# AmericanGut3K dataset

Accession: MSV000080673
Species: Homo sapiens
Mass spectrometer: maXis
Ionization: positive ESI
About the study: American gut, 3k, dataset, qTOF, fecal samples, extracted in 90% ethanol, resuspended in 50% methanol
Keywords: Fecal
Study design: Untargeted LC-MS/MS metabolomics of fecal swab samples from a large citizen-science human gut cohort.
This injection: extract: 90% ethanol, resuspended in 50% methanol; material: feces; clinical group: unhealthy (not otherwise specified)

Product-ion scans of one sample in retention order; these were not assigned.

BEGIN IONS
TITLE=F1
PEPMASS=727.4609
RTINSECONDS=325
89.060 11
133.088 6
138.066 7
187.158 6
212.967 6
216.181 6
219.106 6
241.089 10
279.241 6
335.174 10
335.220 100
336.227 20
337.224 7
392.272 7
395.214 6
413.235 7
415.283 30
416.290 13
417.296 10
427.247 6
471.900 8
725.335 6
END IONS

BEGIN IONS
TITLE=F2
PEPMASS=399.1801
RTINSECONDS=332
125.032 72
131.085 53
166.024 33
215.184 40
216.013 37
227.174 40
228.070 35
230.205 42
250.012 55
255.132 40
285.154 37
316.208 75
325.994 47
357.148 100
359.998 62
367.994 45
377.749 70
378.006 37
378.311 47
397.215 70
397.263 63
397.308 60
END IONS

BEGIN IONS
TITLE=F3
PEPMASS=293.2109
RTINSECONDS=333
91.056 10
99.083 8
133.050 6
151.111 8
164.121 11
169.103 5
170.966 6
193.120 9
197.049 7
210.136 6
247.175 10
257.201 10
258.079 9
273.129 5
277.216 5
291.122 10
291.188 8
291.257 6
293.213 100
END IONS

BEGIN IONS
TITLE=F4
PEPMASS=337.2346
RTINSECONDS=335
109.095 5
157.105 5
168.111 5
175.145 6
184.895 4
193.101 3
207.036 3
230.868 3
235.154 7
247.245 3
283.204 3
317.177 4
319.239 4
321.252 3
324.147 3
331.185 4
332.090 4
333.980 3
335.219 10
337.237 100
END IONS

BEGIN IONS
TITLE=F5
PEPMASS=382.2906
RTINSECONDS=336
95.085 80
123.117 89
126.096 40
136.862 67
137.095 76
137.133 69
165.090 44
223.148 62
232.124 44
255.121 67
269.223 56
271.138 60
277.012 56
317.244 42
339.198 58
342.392 47
363.090 73
363.313 76
365.323 100
380.245 98
END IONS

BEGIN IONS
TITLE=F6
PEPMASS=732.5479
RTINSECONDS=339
95.049 24
117.092 25
173.079 26
175.137 29
177.114 20
227.176 23
254.140 28
273.066 20
349.259 45
357.156 43
358.154 24
371.214 28
372.169 23
376.145 23
383.221 39
506.331 20
514.270 24
539.199 24
672.345 20
716.526 24
729.732 28
732.540 100
END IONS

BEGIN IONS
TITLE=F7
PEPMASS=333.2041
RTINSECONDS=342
81.036 7
85.039 5
111.079 7
137.129 14
141.000 6
195.122 6
227.209 8
231.095 8
232.175 5
235.916 7
246.112 9
299.257 7
314.710 10
315.168 7
331.131 4
331.211 11
333.203 100
END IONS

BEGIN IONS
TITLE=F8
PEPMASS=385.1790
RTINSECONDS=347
97.067 8
111.080 9
128.062 6
130.076 7
137.131 8
167.140 5
177.153 5
180.182 7
221.074 8
231.144 9
255.081 7
264.174 10
280.831 7
301.128 6
304.175 5
309.201 11
357.785 9
360.229 6
361.230 5
383.204 10
383.238 14
385.179 100
END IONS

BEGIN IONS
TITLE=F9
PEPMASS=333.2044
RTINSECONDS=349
89.061 9
99.079 6
124.074 6
130.085 5
179.146 6
211.120 5
227.198 9
245.106 5
247.082 7
247.122 5
255.205 9
275.193 7
281.188 7
319.739 5
331.202 11
333.204 100
END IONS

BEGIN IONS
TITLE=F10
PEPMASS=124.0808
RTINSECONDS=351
83.068 100
100.944 47
107.033 82
END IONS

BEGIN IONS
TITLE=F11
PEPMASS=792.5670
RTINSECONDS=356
85.103 8
97.067 12
117.088 15
133.085 18
159.110 14
239.139 9
267.185 12
377.155 8
395.227 10
408.258 9
436.263 8
448.279 8
467.074 13
475.270 13
483.290 9
626.320 9
672.892 14
683.124 10
716.070 11
743.323 8
790.585 25
792.568 100
END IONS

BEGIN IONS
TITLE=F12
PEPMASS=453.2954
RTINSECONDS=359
86.097 3
107.084 2
128.032 8
133.080 3
165.163 2
188.116 2
194.946 3
208.115 2
232.136 2
287.137 2
319.217 2
366.252 4
367.221 3
391.290 3
407.921 3
411.185 3
423.166 2
434.296 2
435.286 3
451.229 11
451.297 4
453.292 100
END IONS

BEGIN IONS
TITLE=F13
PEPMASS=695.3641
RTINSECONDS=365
99.117 8
149.129 8
158.018 10
174.010 8
177.117 13
207.067 9
295.261 10
372.062 12
375.262 14
401.273 9
417.216 10
556.646 8
575.687 9
616.857 8
635.348 22
637.320 17
638.340 8
639.775 9
644.390 10
693.343 11
693.398 8
695.370 100
END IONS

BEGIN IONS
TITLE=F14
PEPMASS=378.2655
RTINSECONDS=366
84.078 8
115.963 6
136.079 9
166.106 8
174.084 10
176.143 6
178.964 7
192.107 9
193.197 7
218.114 7
248.163 6
269.105 6
283.288 8
292.231 7
308.177 8
325.226 9
332.251 8
333.177 9
339.172 8
341.206 8
343.095 7
378.262 100
END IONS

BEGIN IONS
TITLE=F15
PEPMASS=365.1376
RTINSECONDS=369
115.959 2
124.072 3
129.068 4
141.069 5
167.804 3
186.126 5
199.170 3
210.994 2
212.155 3
253.207 5
275.232 4
305.207 3
328.283 3
344.215 2
348.392 5
349.205 3
363.118 3
363.258 7
363.309 2
365.134 100
END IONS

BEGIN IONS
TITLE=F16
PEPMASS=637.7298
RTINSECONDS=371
87.043 41
89.061 71
131.069 18
133.085 79
144.076 39
177.111 86
188.100 24
199.126 26
209.119 19
232.137 17
247.206 65
254.144 20
291.234 33
317.210 44
353.216 17
407.201 23
451.232 52
630.732 40
632.385 17
635.338 33
636.065 25
637.723 100
END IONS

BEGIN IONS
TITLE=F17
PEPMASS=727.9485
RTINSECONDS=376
87.042 9
89.062 23
117.092 5
131.069 6
133.086 24
144.076 8
155.099 6
165.093 8
177.113 23
221.138 13
243.153 11
247.207 10
265.165 6
276.159 6
291.232 12
407.204 10
716.447 6
716.946 8
717.451 8
724.961 95
725.459 100
725.961 41
END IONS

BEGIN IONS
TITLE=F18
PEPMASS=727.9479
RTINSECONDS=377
87.045 6
89.061 24
131.070 7
133.087 31
144.076 6
166.089 8
177.113 15
221.136 9
243.156 6
247.206 8
265.164 7
291.232 12
407.205 8
451.221 5
716.435 8
716.946 9
717.444 6
724.960 65
725.461 91
725.964 45
726.396 5
727.940 100
END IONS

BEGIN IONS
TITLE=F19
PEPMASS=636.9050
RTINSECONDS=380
89.060 36
121.067 17
133.086 74
144.078 14
165.089 20
177.113 45
209.116 12
243.152 13
247.202 26
265.162 16
291.233 19
363.180 13
408.215 13
451.235 17
519.288 13
579.316 22
626.917 13
628.399 22
628.888 18
634.432 41
634.931 33
636.902 100
END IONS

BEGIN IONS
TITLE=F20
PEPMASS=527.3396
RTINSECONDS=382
85.102 53
87.046 31
89.060 85
102.068 30
124.082 84
127.148 33
133.084 66
161.127 29
165.092 52
166.091 40
177.112 43
188.102 37
210.126 31
223.062 30
247.206 53
298.167 41
331.173 30
370.183 39
455.258 54
455.758 51
518.330 100
525.290 58
END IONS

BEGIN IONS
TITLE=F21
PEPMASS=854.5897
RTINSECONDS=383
85.104 8
89.058 18
109.068 7
115.077 7
127.145 14
131.084 7
133.086 20
163.107 11
183.119 20
184.076 7
189.099 7
243.119 9
256.215 7
273.230 8
291.236 17
303.145 8
685.876 8
772.417 10
838.594 11
851.459 14
852.562 9
854.587 100
END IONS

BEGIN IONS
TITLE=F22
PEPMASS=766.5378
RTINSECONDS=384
121.064 14
133.085 25
175.103 11
177.114 10
211.141 7
245.192 7
247.206 19
248.208 15
255.159 8
291.233 29
317.247 9
352.387 7
430.156 8
685.376 8
686.371 7
707.363 7
726.304 9
749.497 14
759.025 8
763.462 17
763.520 9
766.532 100
END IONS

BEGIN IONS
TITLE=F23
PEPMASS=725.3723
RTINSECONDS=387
89.058 10
119.087 5
121.101 5
146.101 6
165.096 4
177.111 6
283.247 6
291.230 6
485.289 6
545.302 8
605.338 9
664.365 6
665.335 13
666.363 6
698.916 5
705.478 4
722.369 5
722.505 20
723.331 5
723.409 12
723.510 16
725.376 100
END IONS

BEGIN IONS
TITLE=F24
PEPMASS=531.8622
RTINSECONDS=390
89.059 100
121.063 24
133.085 77
177.113 84
199.128 32
204.106 20
221.140 36
247.214 26
266.873 28
291.230 25
360.257 27
403.237 27
413.257 21
439.251 31
471.294 22
521.882 24
523.353 42
524.310 22
524.359 22
529.378 33
529.824 29
531.858 32
END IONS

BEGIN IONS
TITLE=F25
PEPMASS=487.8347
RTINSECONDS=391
89.060 92
111.072 28
133.083 100
144.077 48
169.191 22
177.110 29
179.114 20
188.108 33
196.082 32
210.116 27
214.232 25
221.141 47
232.130 37
254.142 45
279.240 20
320.696 21
369.245 19
395.228 38
395.731 25
479.312 39
479.825 51
485.343 28
END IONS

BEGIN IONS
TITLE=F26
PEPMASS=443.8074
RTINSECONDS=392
89.059 100
98.108 17
133.087 70
144.077 22
161.117 13
166.099 45
169.099 14
177.110 61
210.124 13
213.237 18
221.138 22
245.231 16
283.276 13
294.208 22
307.181 13
327.199 16
338.233 13
340.715 13
351.199 42
367.206 13
377.224 26
435.289 38
END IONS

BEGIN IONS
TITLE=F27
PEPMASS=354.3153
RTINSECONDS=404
77.006 13
99.060 28
118.081 19
131.091 12
148.092 13
160.120 12
180.987 12
190.929 13
216.184 13
220.116 12
227.133 17
252.969 12
286.987 16
293.251 12
295.282 16
296.283 12
313.299 49
314.296 25
331.299 100
332.297 16
349.310 24
351.355 17
END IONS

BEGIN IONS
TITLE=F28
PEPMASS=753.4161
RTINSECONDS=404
87.045 8
89.057 9
157.122 14
177.117 9
268.938 10
309.216 9
309.735 8
325.268 9
393.271 9
511.343 9
513.318 8
551.358 11
633.361 22
634.366 10
672.499 8
693.380 36
694.396 16
695.380 13
751.415 14
751.453 13
751.519 48
753.406 100
END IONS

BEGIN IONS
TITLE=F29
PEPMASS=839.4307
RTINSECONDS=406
133.101 8
149.136 6
163.112 6
177.117 6
178.134 6
184.076 6
362.236 7
597.390 6
599.380 6
659.383 10
660.383 14
719.392 14
777.437 13
778.436 6
779.419 10
780.192 7
780.419 12
781.416 10
835.472 7
837.475 16
837.527 9
839.443 100
END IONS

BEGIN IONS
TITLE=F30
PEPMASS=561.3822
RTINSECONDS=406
81.068 17
85.100 16
89.058 49
117.089 32
133.086 100
134.092 20
140.070 17
144.058 17
166.092 40
177.117 26
188.104 37
221.141 22
279.222 19
298.175 27
360.352 17
499.332 21
538.149 17
541.881 17
552.365 19
552.879 38
553.378 22
559.454 22
END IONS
